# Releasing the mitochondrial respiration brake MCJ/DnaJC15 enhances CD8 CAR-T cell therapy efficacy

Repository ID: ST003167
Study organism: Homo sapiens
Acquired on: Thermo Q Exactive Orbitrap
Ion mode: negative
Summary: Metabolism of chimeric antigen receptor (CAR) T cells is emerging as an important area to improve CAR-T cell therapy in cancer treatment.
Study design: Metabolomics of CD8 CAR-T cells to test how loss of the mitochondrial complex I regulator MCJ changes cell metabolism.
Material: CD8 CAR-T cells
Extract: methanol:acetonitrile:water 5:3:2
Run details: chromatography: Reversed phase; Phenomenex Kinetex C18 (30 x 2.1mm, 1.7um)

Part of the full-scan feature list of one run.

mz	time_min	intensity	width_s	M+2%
118.028	0.05	1.2e3	3	-
130.058	0.06	1.2e3	9	-
101.982	0.06	1.1e3	6	-
89.000	0.06	9.4e2	7	-
119.946	0.06	1.4e3	3	-
143.898	0.07	1.8e3	7	-
186.887	0.08	1.4e3	4	-
92.973	0.08	1.3e3	7	-
155.107	0.08	9.8e2	4	-
127.050	0.09	2.4e3	5	-
256.866	0.09	1.2e3	7	-
188.865	0.09	9.7e2	3	-
148.060	0.10	2.0e3	6	-
123.044	0.10	1.3e3	6	-
191.856	0.10	1.2e3	4	-
116.923	0.11	3.0e3	7	-
158.081	0.11	1.5e3	6	-
123.910	0.11	1.4e3	7	-
125.899	0.11	1.4e3	7	-
162.933	0.12	4.5e3	7	-
211.849	0.12	1.8e3	5	-
101.923	0.12	1.5e3	7	-
125.060	0.12	1.4e3	6	-
128.070	0.12	1.2e3	5	-
89.027	0.12	2.0e3	9	-
158.126	0.12	1.8e3	8	-
102.955	0.12	1.1e3	4	-
128.003	0.12	9.2e2	4	-
192.993	0.13	1.4e3	5	-
139.039	0.13	1.4e3	5	-
220.913	0.13	1.3e3	8	-
162.066	0.13	1.3e3	5	-
89.026	0.14	4.8e3	8	-
190.858	0.14	1.7e3	9	-
237.916	0.14	1.3e3	5	-
166.061	0.14	1.2e3	6	-
125.034	0.15	5.0e3	5	-
93.033	0.15	1.7e3	9	-
237.091	0.15	1.5e3	3	-
211.134	0.15	1.3e3	3	-
